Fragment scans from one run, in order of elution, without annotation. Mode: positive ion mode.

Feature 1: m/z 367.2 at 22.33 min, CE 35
    145.0,8
    231.1,22
    249.0,100
    307.2,25
    317.1,6
    323.0,11
    325.2,14
    331.1,7
    335.1,18
    347.2,8
    348.4,5
    349.1,45
    350.1,6
    351.1,5

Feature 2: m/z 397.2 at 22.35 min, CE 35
    127.0,4
    129.1,5
    149.1,6
    231.0,22
    233.1,6
    249.0,15
    250.9,9
    335.2,5
    341.0,8
    359.1,5
    361.0,12
    377.1,15
    378.4,21
    379.1,100

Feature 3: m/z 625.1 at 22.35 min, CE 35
    271.1,8
    272.3,3
    273.2,100
    449.1,24

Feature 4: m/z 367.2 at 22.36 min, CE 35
    119.1,9
    230.5,9
    231.2,36
    248.4,17
    249.1,100
    307.2,15
    323.0,14
    325.2,13
    331.1,16
    335.2,16
    347.2,10
    348.5,16
    349.1,76
    350.3,16

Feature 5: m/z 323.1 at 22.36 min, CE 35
    166.1,4
    184.0,100
    305.0,17

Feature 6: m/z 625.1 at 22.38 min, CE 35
    271.1,40
    272.3,8
    273.2,100
    274.2,14
    447.2,8
    448.4,4
    449.2,21
    450.3,4

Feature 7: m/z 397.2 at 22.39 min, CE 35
    127.0,7
    129.1,5
    149.0,6
    231.0,21
    233.2,6
    249.0,12
    251.2,8
    341.0,6
    353.1,9
    359.1,6
    361.0,18
    376.9,11
    378.3,10
    379.0,100

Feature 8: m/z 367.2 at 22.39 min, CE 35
    145.0,9
    230.9,61
    249.0,90
    307.1,12
    309.3,7
    321.4,10
    323.3,8
    331.1,44
    335.1,34
    347.1,16
    348.6,55
    349.2,100
    350.3,14
    358.1,7

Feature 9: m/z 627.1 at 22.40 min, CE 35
    271.2,4
    273.1,100
    274.1,25
    275.2,11
    449.2,11
    450.2,8
    451.2,11

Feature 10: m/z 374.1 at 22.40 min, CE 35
    127.0,24
    195.1,9
    199.2,9
    217.1,20
    231.1,18
    248.1,9
    249.0,17
    266.1,10
    303.1,10
    320.3,9
    321.0,44
    328.3,17
    338.8,100
    356.2,18

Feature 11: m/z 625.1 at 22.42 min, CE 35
    271.2,40
    272.3,10
    273.2,100
    274.1,14
    447.1,10
    448.3,3
    449.2,19
    450.2,3

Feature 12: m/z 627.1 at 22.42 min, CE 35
    271.2,4
    273.2,100
    274.2,16
    275.2,11
    449.2,11
    450.2,5
    451.2,15
    581.2,2

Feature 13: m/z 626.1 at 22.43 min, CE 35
    271.2,8
    272.3,9
    273.2,100
    274.1,87
    449.2,16
    450.2,29

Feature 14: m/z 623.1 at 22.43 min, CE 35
    271.1,100
    447.1,22

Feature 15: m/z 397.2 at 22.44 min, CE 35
    149.0,7
    231.0,14
    249.1,10
    250.9,9
    351.3,7
    353.2,8
    361.0,13
    362.0,6
    365.0,10
    376.6,7
    377.3,7
    379.0,100
    380.5,14
    387.7,11

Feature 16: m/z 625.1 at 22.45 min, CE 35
    271.1,39
    272.1,7
    273.2,100
    274.1,15
    447.1,9
    448.4,3
    449.2,22
    450.3,4

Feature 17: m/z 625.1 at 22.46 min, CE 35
    271.2,4
    273.1,100
    274.1,12
    275.1,13
    449.1,12
    450.3,5
    451.2,14

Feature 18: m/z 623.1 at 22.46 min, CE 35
    271.1,100
    447.2,22
    605.4,2

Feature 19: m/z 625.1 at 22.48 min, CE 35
    271.2,9
    272.4,12
    273.2,100
    274.2,98
    448.4,5
    449.3,18
    450.2,29
    605.5,2
    607.5,2
    608.4,5

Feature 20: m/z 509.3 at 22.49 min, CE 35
    175.2,9
    193.1,3
    194.3,3
    195.2,13
    213.1,13
    214.1,11
    215.2,60
    347.1,3
    375.2,20
    376.3,36
    377.1,100
    489.3,2
    490.3,2
    491.3,3

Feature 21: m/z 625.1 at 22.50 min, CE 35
    271.2,8
    273.1,100
    449.2,24

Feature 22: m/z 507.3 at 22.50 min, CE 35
    175.1,8
    193.2,7
    194.6,2
    195.2,4
    213.1,66
    345.2,3
    375.0,100
    462.3,2
    463.3,4
    489.3,5

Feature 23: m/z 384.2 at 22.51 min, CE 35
    133.1,2
    205.2,2
    231.1,6
    233.1,3
    247.6,2
    249.1,32
    340.1,3
    348.4,3
    352.2,3
    364.5,2
    365.6,8
    366.7,100
    368.0,3
    375.0,5

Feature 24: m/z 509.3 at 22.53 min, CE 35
    175.2,8
    193.3,2
    195.0,14
    213.2,11
    214.3,9
    215.2,53
    347.1,4
    375.0,14
    376.2,36
    377.1,100

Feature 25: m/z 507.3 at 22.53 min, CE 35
    175.2,12
    193.1,10
    195.1,6
    211.2,2
    212.3,2
    213.2,68
    345.1,4
    374.6,19
    375.2,100
    463.4,2
    487.4,3
    489.2,5

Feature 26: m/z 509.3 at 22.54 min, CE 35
    195.1,11
    196.2,9
    215.2,61
    216.3,29
    377.1,100
    378.0,62
    465.5,10
    466.3,8
    477.2,12
    478.3,14
    489.3,9
    490.4,7
    491.3,10
    492.2,12

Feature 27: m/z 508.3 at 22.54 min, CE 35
    213.3,44
    214.3,53
    332.1,23
    347.1,23
    375.2,51
    376.1,100
    414.5,24
    464.4,48
    472.4,31
    476.2,38
    488.2,30
    490.4,92
    498.0,25
    499.2,33

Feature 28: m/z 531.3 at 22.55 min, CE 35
    275.1,11
    317.3,4
    337.2,13
    391.3,3
    397.4,4
    399.3,100
    400.3,10
    441.4,2
    487.3,3
    499.2,5
    513.3,3

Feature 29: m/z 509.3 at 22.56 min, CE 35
    175.2,9
    195.1,12
    213.2,9
    214.3,10
    215.3,56
    347.2,4
    374.5,2
    375.1,9
    376.2,33
    377.1,100

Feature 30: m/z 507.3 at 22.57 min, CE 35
    175.2,7
    193.2,8
    195.2,5
    213.2,62
    345.2,2
    375.0,100
    463.4,2

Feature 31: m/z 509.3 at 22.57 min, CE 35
    175.2,9
    176.2,7
    195.2,15
    215.2,72
    216.3,29
    376.4,19
    377.1,84
    378.1,100
    477.4,16
    478.4,15
    479.4,7
    490.3,12
    491.4,18
    492.3,22

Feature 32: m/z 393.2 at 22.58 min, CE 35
    127.1,15
    145.0,100
    149.0,47
    150.1,23
    280.0,14
    281.1,16
    348.3,16
    349.3,40
    357.3,16
    360.3,16
    361.4,79
    373.2,25
    374.4,26
    375.3,60

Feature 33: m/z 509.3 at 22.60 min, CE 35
    175.3,7
    193.2,2
    195.1,14
    213.1,12
    214.4,13
    215.2,47
    346.9,6
    375.1,12
    376.2,37
    377.1,100
    491.3,2

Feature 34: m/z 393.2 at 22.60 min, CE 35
    127.0,22
    145.0,100
    149.0,25
    150.0,14
    249.1,12
    280.0,10
    349.4,23
    357.2,16
    361.3,53
    373.3,28
    374.4,17
    375.2,33
    377.5,8
    383.7,9

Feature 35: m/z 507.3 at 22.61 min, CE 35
    175.2,11
    193.2,11
    195.3,6
    211.3,3
    213.1,74
    345.0,6
    374.5,15
    375.2,100
    463.4,3
    475.3,5
    487.1,3
    489.3,6
    490.3,2
    496.9,3

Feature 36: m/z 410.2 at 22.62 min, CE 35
    127.0,11
    145.1,7
    289.0,4
    321.2,8
    322.5,5
    364.0,4
    374.4,3
    378.1,6
    389.6,4
    390.4,4
    392.0,20
    392.8,100
    393.8,7
    400.7,10

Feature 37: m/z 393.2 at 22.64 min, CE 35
    127.1,25
    145.0,100
    149.0,45
    150.1,12
    167.1,9
    249.0,17
    260.4,5
    279.0,16
    280.0,11
    347.3,7
    372.2,6
    373.2,11
    374.4,11
    375.3,11

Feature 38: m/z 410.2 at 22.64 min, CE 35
    127.1,5
    145.0,8
    248.9,4
    321.0,6
    364.2,3
    366.2,5
    374.6,3
    378.3,5
    382.3,4
    387.6,4
    390.1,6
    392.1,21
    392.9,100
    401.3,4

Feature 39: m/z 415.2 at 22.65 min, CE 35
    311.2,39
    329.3,4
    371.2,100
    397.3,6

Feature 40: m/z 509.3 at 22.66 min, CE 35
    175.1,5
    195.1,12
    213.0,7
    215.2,49
    347.2,12
    348.3,19
    350.1,7
    374.9,5
    377.0,100
    465.3,7
    477.2,12
    489.4,10
    491.2,32
    493.1,5

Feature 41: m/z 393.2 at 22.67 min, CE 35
    127.1,18
    145.1,69
    149.1,100
    150.1,24
    167.0,24
    249.1,23
    261.0,12
    279.0,27
    280.0,20
    347.3,22
    372.5,13
    373.3,14
    374.1,14
    375.2,29

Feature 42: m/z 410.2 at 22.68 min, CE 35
    127.2,10
    145.0,7
    321.0,8
    364.3,5
    366.2,8
    375.1,5
    378.3,10
    389.8,8
    390.6,9
    391.7,12
    392.8,100
    393.9,6
    400.3,9
    401.3,7

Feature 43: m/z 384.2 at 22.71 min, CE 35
    213.1,2
    231.1,22
    249.0,5
    331.0,18
    348.2,8
    349.0,57
    365.2,3
    366.9,100

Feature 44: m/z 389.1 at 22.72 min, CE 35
    303.3,5
    327.3,3
    345.2,100

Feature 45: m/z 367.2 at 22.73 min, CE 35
    127.0,7
    213.2,4
    227.1,2
    231.1,55
    249.0,9
    307.2,3
    313.1,2
    330.9,33
    335.2,10
    347.4,2
    348.9,100

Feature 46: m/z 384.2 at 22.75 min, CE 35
    231.2,23
    249.0,5
    330.9,20
    348.9,67
    366.9,100

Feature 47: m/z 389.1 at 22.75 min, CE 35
    303.3,6
    327.3,2
    345.3,100

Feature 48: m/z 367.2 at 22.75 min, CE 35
    127.0,6
    213.1,4
    231.1,59
    249.0,10
    313.1,3
    331.0,34
    335.1,6
    347.6,3
    348.9,100

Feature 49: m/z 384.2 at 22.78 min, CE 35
    231.1,25
    249.0,5
    331.0,19
    348.9,72
    366.9,100

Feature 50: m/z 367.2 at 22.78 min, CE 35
    127.0,7
    213.0,4
    227.0,4
    231.1,65
    249.1,10
    313.3,3
    331.0,38
    335.2,5
    348.1,14
    348.9,100

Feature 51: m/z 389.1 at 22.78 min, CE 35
    303.3,5
    327.3,2
    345.3,100

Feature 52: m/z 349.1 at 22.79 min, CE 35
    127.0,13
    231.1,100
    313.1,7
    331.0,76

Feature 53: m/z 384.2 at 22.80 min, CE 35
    231.1,27
    249.1,5
    331.1,24
    348.9,75
    366.3,10
    367.0,100

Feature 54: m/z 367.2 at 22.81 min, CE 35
    127.0,7
    153.1,2
    213.1,5
    227.2,2
    231.2,75
    249.1,11
    313.1,4
    331.0,41
    335.2,7
    348.3,26
    349.0,100

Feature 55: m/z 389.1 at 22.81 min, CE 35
    303.3,7
    345.2,100

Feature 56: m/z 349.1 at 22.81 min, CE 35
    127.0,16
    231.1,100
    313.3,6
    331.1,78

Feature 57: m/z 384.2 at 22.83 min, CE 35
    231.1,22
    249.0,4
    330.9,20
    348.2,7
    348.9,62
    351.2,2
    365.2,2
    366.9,100

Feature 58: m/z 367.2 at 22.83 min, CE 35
    127.0,6
    213.2,4
    231.0,63
    249.0,10
    313.2,3
    330.5,5
    331.1,30
    335.2,6
    348.9,100

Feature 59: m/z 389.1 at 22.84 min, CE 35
    303.3,6
    327.3,2
    345.2,100

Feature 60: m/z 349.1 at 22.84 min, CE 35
    127.0,14
    231.0,100
    313.2,7
    329.2,2
    331.0,82

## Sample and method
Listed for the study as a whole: Medicago truncatula, blank sample
Mass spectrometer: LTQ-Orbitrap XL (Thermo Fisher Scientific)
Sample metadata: cultivar: Jemalong A17; organism: Medicago truncatula; tissue: shoot; treatment: 18O-labeled
Project: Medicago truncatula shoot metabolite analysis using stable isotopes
